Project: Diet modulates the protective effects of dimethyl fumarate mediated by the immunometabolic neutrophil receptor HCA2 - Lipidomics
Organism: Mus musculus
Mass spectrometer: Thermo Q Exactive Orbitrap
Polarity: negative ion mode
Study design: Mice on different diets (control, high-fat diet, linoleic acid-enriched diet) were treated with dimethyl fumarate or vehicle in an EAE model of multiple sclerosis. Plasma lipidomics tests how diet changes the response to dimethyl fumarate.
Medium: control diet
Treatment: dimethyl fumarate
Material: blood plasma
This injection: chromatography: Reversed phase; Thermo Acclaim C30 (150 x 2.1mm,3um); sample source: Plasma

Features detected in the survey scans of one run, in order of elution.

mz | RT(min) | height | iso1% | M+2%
848.583 | 12.45 | 1.3e5 | - | -
1090.484 | 12.45 | 1.3e5 | 60 | -
932.915 | 12.45 | 1.1e5 | 92 | -
2017.669 | 12.45 | 1.1e5 | - | -
2276.495 | 12.45 | 1.1e5 | 142 | 82
2318.507 | 12.45 | 1.0e5 | 114 | -
339.200 | 12.45 | 1.0e5 | - | -
1650.862 | 12.45 | 1.0e5 | 177 | -
1645.229 | 12.45 | 1.0e5 | - | -
1685.356 | 12.45 | 9.9e4 | - | -
844.694 | 12.45 | 9.6e4 | - | -
315.042 | 12.45 | 9.3e4 | - | -
898.922 | 12.45 | 9.2e4 | 110 | -
2293.499 | 12.45 | 8.7e4 | 76 | -
1399.873 | 12.45 | 8.2e4 | - | -
1630.885 | 12.45 | 8.1e4 | 105 | -
861.599 | 12.45 | 7.4e4 | - | -
1712.213 | 12.45 | 7.3e4 | - | -
2051.162 | 12.45 | 7.3e4 | 148 | -
1298.724 | 12.45 | 7.1e4 | 72 | -
1265.239 | 12.45 | 6.8e4 | 96 | -
1633.846 | 12.45 | 6.2e4 | 70 | -
877.584 | 12.45 | 6.1e4 | - | -
1781.199 | 12.45 | 5.2e4 | - | -
938.542 | 12.45 | 4.9e4 | - | -
780.557 | 12.50 | 4.6e5 | 39 | -
1464.899 | 12.50 | 4.4e5 | 91 | -
1116.561 | 12.50 | 3.3e5 | 54 | -
1049.577 | 12.50 | 2.9e5 | - | -
1018.603 | 12.50 | 2.2e5 | 79 | -
1184.549 | 12.50 | 1.9e5 | 51 | -
1086.590 | 12.50 | 1.4e5 | 63 | -
966.911 | 12.50 | 6.3e4 | 79 | -
1113.570 | 12.50 | 5.4e4 | - | -
1062.592 | 12.50 | 5.3e4 | - | -
1106.530 | 12.50 | 5.1e4 | - | -
1180.550 | 12.50 | 5.1e4 | - | -
997.571 | 12.50 | 4.7e4 | - | -
702.547 | 12.55 | 1.6e5 | 49 | -
1252.535 | 12.55 | 1.1e5 | 61 | -
